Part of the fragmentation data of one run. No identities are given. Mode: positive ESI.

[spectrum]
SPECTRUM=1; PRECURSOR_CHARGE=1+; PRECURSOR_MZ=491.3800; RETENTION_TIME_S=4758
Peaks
333.3176;52 / 379.2845;75
391.3641;94 / 392.3242;103
403.2068;154 / 417.2808;58
431.2268;207 / 433.3033;147
435.2045;215 / 445.4744;65
446.4738;62 / 450.0623;65
455.3874;85 / 463.4472;66
473.3962;999 / 474.3136;124
475.1639;64 / 482.6872;59

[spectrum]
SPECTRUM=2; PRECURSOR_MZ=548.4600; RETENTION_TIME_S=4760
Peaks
305.1677;121 / 306.0762;113
348.3269;71 / 418.3800;130
448.4437;141 / 449.4502;397
475.5805;127 / 485.4692;94
488.5157;171 / 489.4011;93
490.3718;116 / 492.5082;89
493.4430;68 / 505.9404;67
512.4205;177 / 513.2651;109
530.4161;999 / 531.3953;618

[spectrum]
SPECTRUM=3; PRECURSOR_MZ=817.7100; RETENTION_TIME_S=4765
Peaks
184.0042;999 / 184.9947;160
185.9905;52 / 757.6058;42
759.6942;46 / 799.6801;415
800.7502;73

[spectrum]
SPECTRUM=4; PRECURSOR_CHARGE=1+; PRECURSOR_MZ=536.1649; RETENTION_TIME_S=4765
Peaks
100.1123;82 / 149.0451;621
167.0556;136 / 221.0845;122
223.0639;94 / 225.0430;42
239.0955;55 / 281.0516;830
299.0623;999 / 320.9200;49
326.9659;67 / 341.0183;106
344.9769;290 / 358.8447;56
359.0287;151 / 415.0373;405
417.8576;175 / 476.8714;134

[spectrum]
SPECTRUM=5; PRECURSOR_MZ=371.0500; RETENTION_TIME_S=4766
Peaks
116.9682;150 / 195.0361;999
268.9502;82 / 310.9973;101
329.0079;113 / 353.0440;45
371.0552;60

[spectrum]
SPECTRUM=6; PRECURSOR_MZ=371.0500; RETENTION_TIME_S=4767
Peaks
110.9792;50 / 128.9795;228
147.0040;177 / 195.0012;259
241.0508;297 / 259.1135;720
268.2009;91 / 268.9709;51
283.0633;48 / 294.9842;106
310.8902;135 / 325.3038;51
328.9736;999 / 352.2142;109
353.1275;444 / 354.1362;115
355.1229;469

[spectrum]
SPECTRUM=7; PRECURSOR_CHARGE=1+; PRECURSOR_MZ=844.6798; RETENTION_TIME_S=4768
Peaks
183.9863;999 / 185.0072;57
784.8441;59 / 826.7307;310
827.5612;49

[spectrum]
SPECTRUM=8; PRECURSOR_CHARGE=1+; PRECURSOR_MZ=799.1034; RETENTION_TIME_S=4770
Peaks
183.9852;394 / 525.5372;90
609.4141;84 / 616.9898;89
657.5867;343 / 658.7177;80
699.5824;94 / 711.7478;83
738.4313;161 / 739.6339;999
740.6392;404 / 741.6677;170
755.6636;245 / 756.5299;72
763.6080;179 / 780.7638;578
781.7069;853 / 782.7390;100

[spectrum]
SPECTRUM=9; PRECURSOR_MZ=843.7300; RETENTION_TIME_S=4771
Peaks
183.9819;999 / 758.6571;52
783.7119;73 / 807.7125;48
825.7360;692 / 826.6704;68

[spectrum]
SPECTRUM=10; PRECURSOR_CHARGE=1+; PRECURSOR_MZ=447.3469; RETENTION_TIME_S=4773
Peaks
85.1215;165 / 99.0631;159
141.0387;652 / 148.9192;52
289.0497;999 / 307.1195;283

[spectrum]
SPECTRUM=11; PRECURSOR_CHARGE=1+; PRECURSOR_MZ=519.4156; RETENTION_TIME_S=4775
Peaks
281.0840;53 / 313.2780;60
387.2884;57 / 419.3316;60
420.3388;99 / 431.3301;68
443.2404;65 / 445.3382;130
457.4386;55 / 459.4136;133
461.3564;280 / 463.4676;54
475.3927;70 / 483.3462;89
500.5469;80 / 501.4131;999
502.3526;255 / 503.2040;162

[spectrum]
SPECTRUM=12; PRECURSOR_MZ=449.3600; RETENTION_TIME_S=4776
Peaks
85.1114;211 / 99.0887;185
100.1058;177 / 141.0522;884
142.1199;578 / 143.1400;157
289.1100;451 / 290.1383;999
291.1276;969 / 307.1889;99
308.1621;314 / 309.1450;370
389.2342;163 / 391.2969;122
403.3978;88 / 413.3657;73
431.3485;738 / 432.4433;151

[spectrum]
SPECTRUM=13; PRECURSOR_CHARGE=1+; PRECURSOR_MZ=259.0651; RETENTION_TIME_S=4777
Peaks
103.1369;61 / 129.1663;81
147.0692;95 / 157.0129;77
169.1701;87 / 170.1444;67
183.1544;111 / 185.1718;181
204.7794;59 / 212.1101;60
213.1600;181 / 217.1271;684
223.1931;99 / 225.1897;57
227.2508;153 / 231.1902;158
241.2044;999 / 242.1929;248

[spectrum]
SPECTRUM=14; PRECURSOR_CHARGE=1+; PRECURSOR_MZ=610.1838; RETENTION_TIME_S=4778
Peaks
149.0449;164 / 221.0843;267
239.0948;124 / 281.0513;135
283.2633;76 / 285.0098;297
299.0619;185 / 355.0699;999
400.9851;112 / 415.0369;82
418.9958;66

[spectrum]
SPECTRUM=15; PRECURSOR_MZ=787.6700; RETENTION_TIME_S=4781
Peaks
184.0239;999 / 727.5386;58
751.7555;41 / 769.0750;62
769.7694;422

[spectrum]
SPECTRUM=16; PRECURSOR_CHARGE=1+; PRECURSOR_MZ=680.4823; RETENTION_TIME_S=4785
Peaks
606.4729;66 / 608.4391;51
617.5510;49 / 620.5593;49
622.5698;60 / 624.4420;306
627.0353;69 / 635.3070;62
644.6965;66 / 662.5128;999
663.5222;185

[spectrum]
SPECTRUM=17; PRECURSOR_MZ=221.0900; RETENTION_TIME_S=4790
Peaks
102.9526;21 / 104.9683;56
116.9684;35 / 118.9840;492
132.9995;33 / 160.9269;21
161.0309;375 / 179.0415;115
221.0881;999

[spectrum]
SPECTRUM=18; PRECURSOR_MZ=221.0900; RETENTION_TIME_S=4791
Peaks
101.0599;46 / 119.0664;57
121.1581;57 / 133.1160;54
137.1158;181 / 149.0720;46
151.1635;61 / 161.0411;397
163.1054;250 / 165.1608;128
177.1183;78 / 179.1159;104
193.1177;40 / 203.2107;999
204.1647;42

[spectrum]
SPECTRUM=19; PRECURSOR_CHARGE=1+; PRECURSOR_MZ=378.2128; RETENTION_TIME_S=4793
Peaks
97.0426;192 / 100.0963;91
111.1002;108 / 113.0168;100
123.0880;112 / 157.1183;96
248.2425;114 / 291.2309;86
293.0924;94 / 315.3497;93
318.1642;239 / 319.1754;152
320.1942;188 / 333.2376;167
336.2583;107 / 343.2206;137
360.2584;999 / 361.2466;719

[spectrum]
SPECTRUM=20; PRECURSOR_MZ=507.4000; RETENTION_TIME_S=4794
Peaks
224.9842;40 / 345.2707;41
433.3628;44 / 447.4420;147
448.3053;75 / 449.2218;114
450.0446;122 / 461.4644;138
462.3826;999 / 464.0015;46
471.4899;108 / 489.4113;773
490.4022;159

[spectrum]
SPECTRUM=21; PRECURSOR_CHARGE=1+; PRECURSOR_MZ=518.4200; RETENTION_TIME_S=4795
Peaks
251.1080;98 / 255.1620;126
269.2014;105 / 313.0852;176
332.3141;103 / 387.2522;90
388.3130;152 / 419.3600;759
430.3610;132 / 455.3989;178
458.4100;327 / 459.3616;241
460.5333;209 / 473.3841;544
483.4422;211 / 499.8034;321
500.5182;999 / 501.3300;869

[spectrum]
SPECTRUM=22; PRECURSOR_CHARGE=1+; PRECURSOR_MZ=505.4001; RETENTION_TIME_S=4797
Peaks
245.2284;73 / 281.0950;75
375.4389;84 / 387.0362;82
405.4654;74 / 419.9140;56
443.3985;95 / 445.3545;214
447.2121;307 / 459.7367;119
460.4658;91 / 469.4828;77
470.3871;58 / 482.7032;57
486.5190;56 / 487.4865;999
488.3251;192 / 497.1919;181

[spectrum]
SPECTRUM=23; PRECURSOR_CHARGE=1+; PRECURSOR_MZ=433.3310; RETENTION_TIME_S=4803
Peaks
85.0852;320 / 99.0855;137
127.0187;528 / 141.0493;658
148.9082;184 / 210.8670;56
275.0268;991 / 289.0510;999
293.0999;275 / 307.0963;201
318.9043;70 / 320.8288;564
321.8477;42 / 322.9019;390
373.1388;50 / 415.3016;176
416.2939;74 / 433.3357;125

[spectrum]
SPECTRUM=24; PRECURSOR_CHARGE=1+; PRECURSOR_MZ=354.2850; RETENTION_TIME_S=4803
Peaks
103.0711;999 / 175.1041;723
336.4078;70 / 337.2400;305

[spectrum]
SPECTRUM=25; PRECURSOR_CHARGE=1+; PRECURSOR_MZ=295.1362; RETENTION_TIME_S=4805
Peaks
123.0699;95 / 137.1135;40
149.1711;59 / 165.1075;44
181.0606;67 / 207.2121;49
219.1649;40 / 221.1369;54
235.1351;129 / 237.1078;999
249.2095;104 / 253.2031;58
259.2432;109 / 267.2786;56
277.2027;915 / 278.2059;110

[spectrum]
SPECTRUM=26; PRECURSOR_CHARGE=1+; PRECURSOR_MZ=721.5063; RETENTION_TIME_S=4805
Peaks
100.1122;64 / 184.0733;999
185.0768;107

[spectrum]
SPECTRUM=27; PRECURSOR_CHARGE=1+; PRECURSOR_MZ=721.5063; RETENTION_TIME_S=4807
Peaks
184.0823;634 / 185.0322;108
351.3040;141 / 517.5096;127
547.5161;120 / 561.7850;125
575.5160;273 / 578.6725;109
605.5398;108 / 623.6812;122
633.5662;120 / 661.5892;770
663.4845;218 / 676.6639;126
685.7130;124 / 703.0071;190
703.6565;999 / 704.5516;248

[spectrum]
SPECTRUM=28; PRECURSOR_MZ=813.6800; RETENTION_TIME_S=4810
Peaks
183.9712;999 / 628.5438;160
795.6870;330

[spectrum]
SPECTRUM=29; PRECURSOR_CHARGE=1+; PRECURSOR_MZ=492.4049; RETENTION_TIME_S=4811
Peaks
447.3869;159 / 448.3251;999
475.3360;132

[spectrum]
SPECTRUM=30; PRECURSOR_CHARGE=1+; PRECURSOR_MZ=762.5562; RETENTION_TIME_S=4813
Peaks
184.0119;397 / 607.4372;99
663.4709;999 / 744.6705;78

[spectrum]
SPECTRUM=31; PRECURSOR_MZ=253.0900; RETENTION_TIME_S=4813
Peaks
100.1122;81 / 108.9266;866
109.1013;43 / 116.9681;100
126.9371;155 / 132.9629;243
149.1324;41 / 150.9735;58
168.9840;999 / 195.0360;65
211.0307;173

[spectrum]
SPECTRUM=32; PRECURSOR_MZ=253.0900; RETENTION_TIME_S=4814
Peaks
123.0566;47 / 168.9900;75
193.0263;155 / 195.0319;202
197.1033;53 / 207.1982;48
210.9278;999 / 217.1077;89
235.1290;652

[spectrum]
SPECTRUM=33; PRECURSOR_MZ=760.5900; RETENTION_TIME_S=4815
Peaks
184.0056;999 / 281.0339;105
281.9951;56 / 283.0075;64
429.1143;53 / 431.1747;63
504.1632;57 / 505.1133;133
742.1249;73 / 742.8864;136
743.6970;44

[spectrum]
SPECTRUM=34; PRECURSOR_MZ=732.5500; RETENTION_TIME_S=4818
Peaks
184.0489;999 / 714.7167;162
715.6255;115

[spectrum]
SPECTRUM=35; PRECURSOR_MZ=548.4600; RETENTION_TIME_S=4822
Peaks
305.2611;99 / 306.1980;147
417.0726;125 / 418.2394;253
436.3601;126 / 448.3627;201
449.4243;509 / 475.1944;253
488.2564;277 / 490.5528;151
493.3833;113 / 503.3798;147
512.2639;148 / 513.2775;228
516.4970;109 / 529.5833;133
530.4572;999 / 531.3109;616

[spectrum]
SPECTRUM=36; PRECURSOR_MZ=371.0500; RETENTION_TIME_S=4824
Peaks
116.9682;151 / 195.0361;999
268.9500;85 / 310.9973;110
329.0080;113 / 371.0552;54

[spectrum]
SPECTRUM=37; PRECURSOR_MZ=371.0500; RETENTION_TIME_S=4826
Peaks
111.0961;46 / 128.9928;228
146.9987;217 / 194.9768;251
241.1292;268 / 255.1547;60
259.1111;743 / 268.2587;120
269.1071;41 / 294.9980;103
311.1728;156 / 313.1391;61
328.9746;999 / 352.3732;113
353.1853;383 / 354.1984;106
355.0510;418

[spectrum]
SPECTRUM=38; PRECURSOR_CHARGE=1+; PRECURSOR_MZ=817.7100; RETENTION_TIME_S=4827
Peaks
184.0074;999 / 185.0416;195
186.0036;52 / 757.7657;64
798.9260;67 / 799.8102;309
800.7811;81

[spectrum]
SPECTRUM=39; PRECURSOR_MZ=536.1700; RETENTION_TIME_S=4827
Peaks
100.1123;64 / 149.0449;455
167.0555;104 / 221.0843;113
223.0634;102 / 239.0952;44
281.0513;778 / 299.0620;999
341.0182;107 / 344.9764;142
359.0289;160 / 415.0369;623
417.8574;116 / 476.8707;229
503.1071;89

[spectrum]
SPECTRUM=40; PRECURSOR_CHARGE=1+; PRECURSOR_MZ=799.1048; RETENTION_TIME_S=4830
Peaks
183.9774;286 / 605.1241;80
617.1625;115 / 657.6479;234
658.6482;102 / 681.7611;85
699.5839;102 / 711.2759;95
725.5944;84 / 738.6210;125
739.6816;999 / 740.6243;483
741.4938;112 / 754.7906;93
755.5793;297 / 756.6730;118
780.7462;699 / 781.6542;936

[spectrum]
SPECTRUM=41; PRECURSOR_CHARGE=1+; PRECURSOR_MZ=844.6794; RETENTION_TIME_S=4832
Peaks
183.9420;999 / 184.9000;65
659.7188;108 / 784.7349;94
808.5520;66 / 826.7189;313
827.7975;74

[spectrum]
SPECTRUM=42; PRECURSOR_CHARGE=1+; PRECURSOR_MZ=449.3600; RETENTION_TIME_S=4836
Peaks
85.0789;263 / 99.0789;236
100.1328;67 / 141.0429;779
142.0741;532 / 143.0513;212
289.2150;402 / 290.1316;945
291.1108;999 / 307.1803;84
308.1365;326 / 309.1276;343
389.3365;192 / 391.4614;81
413.4013;64 / 431.3289;637
432.2469;132 / 433.1801;116

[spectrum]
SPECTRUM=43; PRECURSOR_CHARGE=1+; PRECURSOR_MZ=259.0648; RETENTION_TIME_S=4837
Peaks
156.9367;52 / 161.1580;79
175.1223;67 / 185.0730;88
187.1134;69 / 198.1741;86
199.0718;303 / 200.0543;103
201.2014;96 / 203.1704;54
211.0811;86 / 216.1442;67
217.0734;328 / 223.2189;84
224.7453;63 / 227.2892;85
241.1828;999 / 242.1515;389

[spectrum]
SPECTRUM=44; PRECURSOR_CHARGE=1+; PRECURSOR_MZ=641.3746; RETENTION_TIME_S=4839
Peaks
194.9945;305 / 283.1982;196
311.2860;97 / 405.3202;130
469.4473;122 / 509.3293;101
511.2372;195 / 541.4862;102
565.4279;103 / 567.4171;145
581.4950;241 / 582.7053;112
583.5649;225 / 599.1557;140
605.3111;158 / 622.5814;212
623.5898;999 / 624.5219;265

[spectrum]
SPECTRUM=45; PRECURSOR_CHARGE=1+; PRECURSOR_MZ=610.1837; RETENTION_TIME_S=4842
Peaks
100.1122;48 / 149.0449;168
221.0843;301 / 239.0949;151
266.9990;49 / 281.0512;160
283.2635;78 / 285.0097;295
299.0619;196 / 344.9767;48
355.0699;999 / 400.9843;110
415.0367;101 / 418.9954;64

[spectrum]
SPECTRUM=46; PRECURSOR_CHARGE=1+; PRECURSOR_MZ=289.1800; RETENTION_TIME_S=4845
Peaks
106.0769;483 / 107.1304;173
163.0984;86 / 177.1915;96
191.1208;71 / 224.9494;74
227.1676;112 / 228.2561;153
229.0872;680 / 230.0393;140
231.0369;92 / 233.1385;77
243.2625;131 / 247.0239;173
247.9294;83 / 253.1377;86
271.2416;999 / 272.1648;280

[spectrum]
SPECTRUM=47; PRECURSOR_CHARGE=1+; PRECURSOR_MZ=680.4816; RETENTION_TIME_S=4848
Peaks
487.0119;65 / 563.4799;41
568.4792;46 / 592.4341;41
606.5130;75 / 608.4399;62
621.4070;44 / 622.5319;76
624.3871;282 / 626.9414;121
635.4444;49 / 644.7696;79
645.5183;56 / 662.4858;999
663.4922;298

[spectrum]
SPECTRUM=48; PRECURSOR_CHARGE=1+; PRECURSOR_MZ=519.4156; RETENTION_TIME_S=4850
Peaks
123.1509;48 / 195.1060;70
255.1823;84 / 280.9569;69
313.2191;72 / 357.2536;50
389.4579;53 / 420.4180;129
445.0298;98 / 457.5495;67
459.3195;205 / 461.3151;192
463.3002;48 / 473.4701;63
474.3784;68 / 501.3846;999
502.3156;183 / 503.1462;112

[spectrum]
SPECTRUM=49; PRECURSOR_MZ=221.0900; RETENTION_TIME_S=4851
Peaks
104.9682;36 / 116.9682;23
118.9839;338 / 132.9995;22
160.9269;22 / 161.0308;291
179.0414;82 / 221.0881;999

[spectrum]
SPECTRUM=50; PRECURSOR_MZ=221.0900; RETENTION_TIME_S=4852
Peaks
119.0876;47 / 123.1450;40
125.1492;42 / 135.1131;63
136.9925;60 / 159.1749;40
160.9742;352 / 163.1518;175
165.0788;155 / 175.1239;86
179.1566;105 / 185.1686;68
193.1722;120 / 203.1169;999
204.0162;106

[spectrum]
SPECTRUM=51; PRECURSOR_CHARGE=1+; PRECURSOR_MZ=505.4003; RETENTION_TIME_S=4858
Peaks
137.1538;63 / 293.2743;43
391.3029;45 / 417.1984;54
429.4434;48 / 431.2288;61
445.4484;190 / 447.3641;176
459.4547;70 / 460.3916;89
462.5285;55 / 469.5177;67
487.4198;999 / 488.3712;222
489.2697;60 / 496.1317;63
496.9915;84

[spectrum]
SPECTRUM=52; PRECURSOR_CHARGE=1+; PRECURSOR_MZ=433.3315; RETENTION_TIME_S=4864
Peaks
85.0741;274 / 99.0750;163
127.0490;482 / 141.0459;605
148.9516;169 / 210.9549;47
275.0488;999 / 289.0712;859
293.1368;255 / 307.1555;205
318.9658;53 / 320.8742;475
322.8687;362 / 373.2532;41
415.3477;196 / 416.3366;51

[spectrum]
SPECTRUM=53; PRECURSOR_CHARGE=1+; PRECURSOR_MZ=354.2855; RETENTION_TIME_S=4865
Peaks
103.1040;999 / 175.0802;679
337.2742;301

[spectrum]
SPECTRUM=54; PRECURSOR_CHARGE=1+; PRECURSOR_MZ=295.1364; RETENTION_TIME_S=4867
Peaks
123.0453;55 / 137.0034;65
149.1683;90 / 207.0999;51
221.1698;48 / 235.1104;133
237.0229;999 / 249.1956;65
253.1147;90 / 259.2582;71
267.1761;41 / 277.1226;834
278.1481;87

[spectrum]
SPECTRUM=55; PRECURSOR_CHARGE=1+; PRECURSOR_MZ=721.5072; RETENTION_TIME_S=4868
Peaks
183.9985;552 / 419.3051;118
533.6091;132 / 589.5692;127
591.5328;245 / 604.8850;112
623.5021;262 / 645.4580;203
647.5049;157 / 661.6206;663
663.4401;319 / 676.7881;117
685.6102;170 / 687.5651;136
689.4326;141 / 702.9895;124
703.7522;999 / 704.8378;124

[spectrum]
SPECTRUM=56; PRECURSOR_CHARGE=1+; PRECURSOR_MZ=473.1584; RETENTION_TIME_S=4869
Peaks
103.0755;125 / 116.9682;215
195.0361;999 / 237.0833;396
361.1569;93 / 417.2195;135

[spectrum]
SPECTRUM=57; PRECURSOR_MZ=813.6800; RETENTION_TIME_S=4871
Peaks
183.9955;999 / 628.5408;147
795.6709;308

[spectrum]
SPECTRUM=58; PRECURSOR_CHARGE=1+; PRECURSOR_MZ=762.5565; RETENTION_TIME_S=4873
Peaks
184.0355;388 / 607.4546;92
663.5096;999 / 744.5481;75

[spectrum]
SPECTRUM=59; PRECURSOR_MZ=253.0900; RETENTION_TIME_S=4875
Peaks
168.9898;74 / 179.1360;45
193.0161;184 / 195.0442;151
207.2220;73 / 211.0164;999
217.1360;94 / 235.1442;537

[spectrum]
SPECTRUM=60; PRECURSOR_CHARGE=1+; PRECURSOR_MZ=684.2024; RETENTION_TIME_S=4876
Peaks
100.1123;51 / 149.0450;283
167.0556;74 / 221.0843;387
223.0630;48 / 225.0430;314
239.0949;196 / 281.0513;137
285.0097;192 / 299.0621;158
341.0182;679 / 355.0701;558
359.0288;999 / 400.9855;105
418.9975;47 / 429.0895;277
475.0025;55

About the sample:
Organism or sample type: Mus musculus
Mass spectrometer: LTQ Orbitrap Velos
Preparation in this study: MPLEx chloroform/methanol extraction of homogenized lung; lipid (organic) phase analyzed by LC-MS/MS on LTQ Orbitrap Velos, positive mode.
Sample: method: lipidomics LC-MS/MS positive mode, LTQ Orbitrap Velos; time: 7 days; material: lung
Title: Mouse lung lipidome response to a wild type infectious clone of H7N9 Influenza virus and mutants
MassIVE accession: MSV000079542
